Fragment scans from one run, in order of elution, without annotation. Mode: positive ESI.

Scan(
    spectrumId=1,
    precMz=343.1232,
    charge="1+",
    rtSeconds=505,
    peak_list=[(183.101, 124), (195.144, 125), (211.250, 171), (237.137, 112), (243.165, 313), (255.172, 571), (258.985, 105), (269.200, 109), (280.028, 215), (282.267, 999), (283.122, 343), (285.115, 114), (301.133, 162), (302.138, 192), (325.301, 819), (326.204, 132), (327.111, 657), (328.028, 235)]
)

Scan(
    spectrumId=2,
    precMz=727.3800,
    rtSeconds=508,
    peak_list=[(91.068, 40), (107.055, 41), (109.039, 58), (142.105, 48), (184.073, 89), (274.911, 42), (332.098, 52), (343.754, 48), (369.177, 111), (410.905, 48), (459.242, 48), (508.746, 47), (523.432, 45), (608.196, 40), (613.268, 344), (642.423, 86), (669.331, 999), (721.774, 48)]
)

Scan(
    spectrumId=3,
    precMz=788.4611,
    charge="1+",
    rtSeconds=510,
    peak_list=[(189.032, 48), (241.062, 102), (245.094, 165), (371.198, 45), (401.209, 999), (701.359, 126)]
)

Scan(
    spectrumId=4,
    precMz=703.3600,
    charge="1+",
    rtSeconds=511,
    peak_list=[(189.031, 225), (190.035, 72), (241.063, 257), (242.066, 157), (243.068, 50), (245.094, 452), (246.097, 281), (247.099, 80), (401.209, 630), (402.212, 999), (403.215, 574)]
)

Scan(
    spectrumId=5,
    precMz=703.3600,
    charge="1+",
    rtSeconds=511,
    peak_list=[(245.078, 42), (401.240, 705), (402.189, 999), (403.157, 328), (646.294, 55)]
)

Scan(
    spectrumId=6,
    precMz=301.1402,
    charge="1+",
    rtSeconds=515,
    peak_list=[(106.065, 18), (240.232, 51), (245.080, 8), (301.143, 999)]
)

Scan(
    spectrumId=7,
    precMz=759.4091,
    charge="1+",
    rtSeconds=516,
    peak_list=[(241.063, 119), (245.094, 192), (401.209, 999), (701.357, 155)]
)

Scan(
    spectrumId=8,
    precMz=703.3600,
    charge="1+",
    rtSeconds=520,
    peak_list=[(189.031, 198), (190.034, 71), (241.063, 235), (242.066, 145), (245.094, 437), (246.097, 270), (247.099, 83), (401.209, 570), (402.212, 999), (403.214, 578)]
)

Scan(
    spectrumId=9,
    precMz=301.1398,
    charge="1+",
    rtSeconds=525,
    peak_list=[(240.232, 37), (245.077, 9), (301.143, 999)]
)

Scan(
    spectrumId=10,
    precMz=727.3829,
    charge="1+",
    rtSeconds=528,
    peak_list=[(452.341, 41), (547.351, 67), (557.279, 44), (597.392, 63), (652.365, 64), (667.267, 105), (669.414, 999), (683.357, 58), (693.500, 44), (709.474, 121)]
)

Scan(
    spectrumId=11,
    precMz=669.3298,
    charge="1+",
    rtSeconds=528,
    peak_list=[(181.026, 178), (245.094, 77), (283.109, 125), (313.120, 317), (369.182, 999), (557.206, 536), (613.269, 963), (669.331, 463)]
)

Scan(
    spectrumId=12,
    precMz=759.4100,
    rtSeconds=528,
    peak_list=[(184.073, 406), (227.067, 122), (241.063, 74), (245.094, 95), (283.265, 44), (371.198, 47), (401.209, 999), (575.352, 85), (701.358, 458)]
)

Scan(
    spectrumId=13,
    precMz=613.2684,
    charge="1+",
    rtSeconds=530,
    peak_list=[(181.026, 80), (189.031, 48), (227.047, 57), (245.094, 90), (283.109, 135), (313.120, 999), (369.183, 301), (501.144, 85), (557.206, 845), (613.269, 393)]
)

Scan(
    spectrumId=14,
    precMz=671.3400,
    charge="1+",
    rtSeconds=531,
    peak_list=[(181.026, 209), (182.029, 50), (245.094, 61), (283.109, 76), (284.113, 69), (313.120, 205), (314.123, 193), (315.126, 91), (369.182, 499), (370.186, 730), (371.188, 438), (557.206, 80), (558.210, 382), (559.212, 417), (613.268, 66), (614.272, 636), (615.275, 999), (671.338, 625)]
)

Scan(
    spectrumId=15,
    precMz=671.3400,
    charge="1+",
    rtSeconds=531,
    peak_list=[(369.174, 53), (370.177, 75), (558.215, 70), (559.201, 60), (613.337, 120), (614.349, 999), (615.226, 902)]
)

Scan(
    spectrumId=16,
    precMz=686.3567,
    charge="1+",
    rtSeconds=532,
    peak_list=[(225.751, 611), (342.010, 631), (497.089, 611), (534.008, 704), (557.178, 999)]
)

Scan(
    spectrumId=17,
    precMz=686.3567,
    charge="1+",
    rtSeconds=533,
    peak_list=[(184.033, 59), (253.132, 73), (328.929, 76), (356.068, 59), (406.384, 80), (431.168, 207), (473.353, 65), (546.265, 163), (571.490, 100), (610.362, 73), (618.275, 79), (626.463, 127), (628.279, 65), (651.323, 110), (654.491, 98), (657.404, 86), (668.280, 250), (669.364, 999)]
)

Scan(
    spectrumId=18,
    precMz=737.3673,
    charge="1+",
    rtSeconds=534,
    peak_list=[(613.248, 135), (669.215, 999)]
)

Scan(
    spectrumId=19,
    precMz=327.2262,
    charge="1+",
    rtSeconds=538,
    peak_list=[(122.988, 237), (133.014, 197), (195.075, 163), (197.156, 154), (221.068, 166), (227.232, 115), (237.161, 148), (239.051, 103), (251.057, 430), (253.212, 355), (265.216, 182), (267.174, 255), (281.342, 94), (285.146, 172), (291.278, 106), (295.260, 135), (309.176, 999), (318.255, 118)]
)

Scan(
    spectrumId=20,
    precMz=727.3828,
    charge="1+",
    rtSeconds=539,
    peak_list=[(358.230, 94), (371.257, 95), (439.345, 87), (463.302, 65), (495.355, 56), (525.432, 107), (539.165, 93), (577.839, 47), (649.475, 58), (667.616, 84), (669.344, 999), (677.297, 42), (691.738, 128), (698.688, 41)]
)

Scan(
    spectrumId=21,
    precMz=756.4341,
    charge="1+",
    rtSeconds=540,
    peak_list=[(613.248, 116), (658.376, 67), (669.333, 999), (671.237, 58), (696.226, 73), (697.430, 152), (713.584, 63), (724.717, 51), (738.415, 112)]
)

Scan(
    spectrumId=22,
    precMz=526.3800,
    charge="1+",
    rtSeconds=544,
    peak_list=[(104.107, 441), (105.110, 126), (184.073, 999), (185.077, 392), (186.078, 250), (508.366, 145), (526.376, 362)]
)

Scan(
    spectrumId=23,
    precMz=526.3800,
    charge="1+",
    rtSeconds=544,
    peak_list=[(184.041, 216), (185.033, 99), (186.012, 60), (507.381, 299), (508.339, 999)]
)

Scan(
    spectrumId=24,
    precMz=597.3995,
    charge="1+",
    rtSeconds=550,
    peak_list=[(219.174, 999), (565.385, 45), (597.391, 164)]
)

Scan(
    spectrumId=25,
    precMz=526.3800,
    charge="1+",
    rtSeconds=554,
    peak_list=[(104.107, 431), (105.110, 145), (184.073, 999), (185.077, 388), (186.077, 285), (508.366, 136), (526.377, 341)]
)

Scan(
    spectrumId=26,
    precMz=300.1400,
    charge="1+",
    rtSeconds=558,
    peak_list=[(114.106, 158), (123.918, 109), (124.997, 98), (135.124, 75), (157.135, 83), (167.923, 185), (203.253, 72), (222.178, 108), (225.965, 128), (228.061, 73), (230.079, 99), (240.133, 243), (258.084, 187), (265.242, 125), (266.996, 188), (272.135, 212), (282.143, 833), (283.177, 999)]
)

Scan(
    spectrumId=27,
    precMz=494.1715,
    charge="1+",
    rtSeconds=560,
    peak_list=[(225.277, 330), (233.221, 189), (277.085, 234), (325.188, 235), (349.120, 247), (362.289, 157), (379.988, 224), (408.981, 231), (434.272, 216), (436.304, 414), (437.346, 222), (445.161, 961), (448.405, 296), (475.755, 550), (476.415, 938), (477.319, 999), (478.260, 650), (486.256, 321)]
)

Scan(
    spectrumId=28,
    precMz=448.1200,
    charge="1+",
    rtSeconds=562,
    peak_list=[(147.066, 95), (149.045, 331), (149.062, 52), (150.043, 132), (151.042, 137), (226.044, 59), (227.036, 47), (327.984, 61), (340.999, 46), (342.018, 270), (343.014, 495), (344.016, 999), (360.029, 186), (361.026, 348), (362.027, 679), (432.086, 64)]
)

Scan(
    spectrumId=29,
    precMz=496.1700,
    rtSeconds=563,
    peak_list=[(184.041, 289), (262.183, 66), (283.167, 105), (411.160, 54), (423.726, 47), (438.198, 45), (440.091, 126), (447.210, 43), (449.543, 55), (477.327, 47), (478.245, 999), (479.438, 451), (487.726, 131)]
)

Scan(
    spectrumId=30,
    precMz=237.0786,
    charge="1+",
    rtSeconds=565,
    peak_list=[(104.058, 750), (105.051, 366), (109.030, 176), (121.026, 104), (123.062, 67), (135.087, 54), (148.097, 170), (152.051, 57), (153.084, 77), (159.069, 291), (165.035, 92), (177.008, 290), (179.181, 197), (180.058, 87), (191.164, 150), (205.175, 328), (219.120, 999), (220.028, 63)]
)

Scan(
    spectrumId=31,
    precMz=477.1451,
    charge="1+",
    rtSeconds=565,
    peak_list=[(180.991, 101), (263.024, 54), (299.352, 71), (305.021, 54), (319.170, 61), (341.063, 61), (357.063, 62), (372.974, 108), (389.250, 88), (400.238, 54), (403.116, 120), (417.174, 210), (419.228, 57), (441.309, 187), (445.136, 206), (459.246, 999), (460.205, 365), (464.385, 56)]
)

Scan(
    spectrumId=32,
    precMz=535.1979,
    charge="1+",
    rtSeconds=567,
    peak_list=[(313.235, 77), (404.751, 79), (415.016, 73), (461.150, 95), (467.403, 109), (471.448, 86), (475.046, 183), (477.272, 90), (485.459, 157), (489.243, 89), (498.485, 120), (499.429, 305), (503.436, 166), (516.470, 318), (517.404, 830), (518.236, 82), (526.814, 999), (527.421, 269)]
)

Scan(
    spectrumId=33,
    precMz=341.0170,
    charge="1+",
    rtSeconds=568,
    peak_list=[(267.224, 77), (285.193, 43), (323.263, 87), (325.024, 999), (325.989, 162)]
)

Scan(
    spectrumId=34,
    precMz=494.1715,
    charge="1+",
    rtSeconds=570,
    peak_list=[(108.970, 58), (123.081, 53), (283.292, 152), (295.211, 57), (404.991, 63), (412.364, 57), (431.324, 55), (433.854, 65), (435.124, 52), (445.174, 129), (450.552, 75), (452.372, 68), (459.347, 68), (462.295, 46), (475.458, 166), (476.405, 673), (477.288, 999), (485.531, 91)]
)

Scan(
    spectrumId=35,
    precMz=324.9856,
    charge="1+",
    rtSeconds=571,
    peak_list=[(109.044, 130), (123.081, 150), (137.155, 132), (157.020, 84), (162.984, 103), (179.073, 68), (195.226, 75), (209.203, 207), (223.129, 94), (227.120, 83), (265.129, 245), (267.250, 192), (279.284, 161), (282.972, 169), (289.236, 455), (306.237, 324), (307.241, 999), (308.186, 78)]
)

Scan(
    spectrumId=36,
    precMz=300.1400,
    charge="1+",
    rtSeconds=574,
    peak_list=[(114.051, 111), (118.081, 43), (167.842, 46), (184.213, 49), (187.171, 53), (190.083, 68), (211.159, 79), (225.243, 52), (240.134, 61), (242.285, 95), (258.278, 95), (265.289, 225), (272.234, 45), (280.112, 48), (282.241, 628), (283.133, 999)]
)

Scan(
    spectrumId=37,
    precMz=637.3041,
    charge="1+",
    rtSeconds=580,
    peak_list=[(183.992, 72), (337.028, 82), (393.031, 222), (469.025, 47), (525.121, 110), (581.196, 999)]
)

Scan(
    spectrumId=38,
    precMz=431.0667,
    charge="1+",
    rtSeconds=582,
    peak_list=[(98.984, 404), (147.065, 123), (149.045, 345), (151.042, 100), (165.091, 737), (208.953, 82), (210.950, 65), (326.961, 98), (328.834, 99), (341.017, 256), (342.018, 215), (343.015, 999), (344.975, 120), (359.028, 146), (360.030, 169), (361.026, 747), (371.161, 108), (415.036, 44)]
)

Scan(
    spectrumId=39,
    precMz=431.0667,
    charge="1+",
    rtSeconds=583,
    peak_list=[(165.014, 198), (320.951, 69), (341.047, 87), (342.004, 79), (342.959, 458), (361.014, 93), (413.253, 84), (414.963, 999)]
)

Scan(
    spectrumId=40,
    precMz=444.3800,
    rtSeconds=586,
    peak_list=[(257.089, 110), (321.181, 155), (340.852, 458), (355.845, 119), (359.221, 747), (360.280, 121), (384.162, 336), (385.212, 119), (386.360, 341), (387.130, 264), (388.112, 221), (398.861, 137), (400.157, 133), (406.381, 105), (408.969, 99), (426.323, 999), (427.304, 790), (429.089, 924)]
)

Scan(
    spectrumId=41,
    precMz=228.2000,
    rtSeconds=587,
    peak_list=[(175.113, 403), (193.139, 999), (210.206, 173), (211.158, 979)]
)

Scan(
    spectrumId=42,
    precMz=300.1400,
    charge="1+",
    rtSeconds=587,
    peak_list=[(141.065, 64), (164.920, 47), (188.179, 88), (194.849, 139), (198.932, 101), (203.171, 49), (208.192, 57), (222.240, 109), (225.072, 112), (240.002, 89), (245.194, 96), (246.222, 129), (254.156, 105), (258.171, 98), (263.824, 70), (272.191, 75), (282.140, 999), (283.211, 480)]
)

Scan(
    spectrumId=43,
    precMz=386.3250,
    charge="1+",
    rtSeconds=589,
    peak_list=[(254.268, 135), (255.157, 113), (283.331, 86), (297.360, 430), (301.342, 154), (310.239, 175), (311.288, 96), (312.275, 150), (322.895, 318), (324.245, 314), (326.325, 135), (329.338, 182), (330.210, 134), (340.251, 107), (345.021, 104), (354.262, 121), (368.350, 999), (369.241, 475)]
)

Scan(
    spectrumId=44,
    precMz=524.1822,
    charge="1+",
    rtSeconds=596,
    peak_list=[(104.107, 423), (149.045, 48), (163.060, 106), (184.073, 999), (237.079, 63), (253.074, 58), (341.018, 361), (355.070, 54), (359.029, 263), (429.088, 322), (506.360, 95)]
)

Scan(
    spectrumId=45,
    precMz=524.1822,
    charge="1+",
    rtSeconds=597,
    peak_list=[(184.030, 89), (429.063, 141), (475.032, 999), (506.348, 366)]
)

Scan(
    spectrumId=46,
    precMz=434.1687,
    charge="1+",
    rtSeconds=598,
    peak_list=[(237.065, 305), (385.076, 999), (416.432, 56), (417.079, 193)]
)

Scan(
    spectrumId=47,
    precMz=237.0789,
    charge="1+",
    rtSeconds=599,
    peak_list=[(104.087, 769), (105.113, 104), (123.133, 125), (141.165, 45), (159.155, 71), (177.076, 160), (179.089, 289), (180.136, 49), (195.183, 90), (201.158, 46), (205.149, 55), (208.208, 60), (219.196, 999)]
)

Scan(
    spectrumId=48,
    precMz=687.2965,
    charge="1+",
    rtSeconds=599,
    peak_list=[(198.992, 179), (331.086, 201), (387.149, 616), (519.110, 121), (575.173, 698), (631.235, 999), (687.298, 256)]
)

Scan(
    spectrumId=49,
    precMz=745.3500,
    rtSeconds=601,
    peak_list=[(184.191, 50), (313.311, 55), (357.311, 44), (401.273, 53), (445.224, 49), (660.129, 67), (684.815, 52), (685.514, 137), (686.394, 107), (687.285, 798), (709.232, 43), (727.424, 999), (728.529, 412)]
)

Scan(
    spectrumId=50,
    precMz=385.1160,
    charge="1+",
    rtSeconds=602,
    peak_list=[(149.045, 108), (163.060, 999), (181.071, 184), (237.079, 53), (281.051, 251), (297.046, 44), (299.062, 154)]
)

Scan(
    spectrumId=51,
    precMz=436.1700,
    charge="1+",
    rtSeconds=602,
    peak_list=[(163.060, 153), (165.057, 83), (237.079, 812), (238.080, 306), (239.076, 999)]
)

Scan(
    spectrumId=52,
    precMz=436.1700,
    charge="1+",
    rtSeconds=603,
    peak_list=[(237.114, 110), (238.142, 41), (239.105, 174), (387.096, 999), (418.488, 70), (419.121, 188)]
)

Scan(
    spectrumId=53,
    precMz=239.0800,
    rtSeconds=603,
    peak_list=[(89.053, 103), (97.122, 65), (101.094, 98), (132.986, 440), (139.026, 109), (163.213, 51), (177.184, 68), (180.025, 60), (181.002, 268), (197.123, 113), (221.107, 999), (224.924, 47)]
)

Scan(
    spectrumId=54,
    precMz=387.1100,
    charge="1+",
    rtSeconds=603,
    peak_list=[(149.045, 117), (151.042, 54), (163.060, 999), (164.060, 147), (165.057, 524), (181.071, 175), (183.067, 87), (239.075, 41), (281.051, 69), (282.051, 43), (283.048, 296), (299.040, 44), (301.059, 189)]
)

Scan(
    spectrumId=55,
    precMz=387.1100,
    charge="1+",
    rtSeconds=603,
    peak_list=[(163.014, 999), (164.022, 261), (165.008, 669), (180.941, 49), (283.046, 72)]
)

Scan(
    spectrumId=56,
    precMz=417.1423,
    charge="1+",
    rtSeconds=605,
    peak_list=[(94.079, 162), (112.096, 152), (123.042, 177), (135.062, 533), (137.056, 216), (151.076, 190), (243.980, 184), (257.293, 148), (317.056, 210), (326.965, 353), (328.963, 850), (345.979, 261), (346.973, 999), (355.369, 153), (357.146, 743), (361.160, 319), (393.018, 196), (400.982, 341)]
)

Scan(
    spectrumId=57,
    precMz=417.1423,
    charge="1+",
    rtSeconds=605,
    peak_list=[(135.053, 117), (269.126, 83), (281.969, 127), (305.162, 84), (319.106, 118), (329.065, 538), (332.002, 96), (333.373, 98), (343.092, 175), (347.175, 121), (357.134, 398), (359.097, 262), (361.125, 240), (381.232, 170), (399.251, 999), (400.264, 157), (400.970, 180), (408.656, 98)]
)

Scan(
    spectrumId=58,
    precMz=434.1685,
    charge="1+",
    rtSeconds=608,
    peak_list=[(237.027, 322), (385.040, 999), (416.922, 248)]
)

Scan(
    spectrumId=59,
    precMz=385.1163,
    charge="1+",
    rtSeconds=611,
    peak_list=[(149.045, 107), (163.060, 999), (181.071, 172), (237.080, 54), (281.051, 238), (299.062, 160)]
)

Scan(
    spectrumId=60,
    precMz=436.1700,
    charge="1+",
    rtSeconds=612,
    peak_list=[(237.005, 115), (238.060, 71), (239.018, 130), (385.831, 56), (387.007, 999), (418.358, 112), (419.054, 195)]
)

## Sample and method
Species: Homo sapiens
MS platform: LTQ Velos ETD
Study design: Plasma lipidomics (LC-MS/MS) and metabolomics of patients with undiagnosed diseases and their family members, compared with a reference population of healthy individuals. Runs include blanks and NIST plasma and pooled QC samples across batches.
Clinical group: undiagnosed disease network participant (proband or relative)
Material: blood plasma
Method: LC-MS/MS lipidomics, positive mode
Study: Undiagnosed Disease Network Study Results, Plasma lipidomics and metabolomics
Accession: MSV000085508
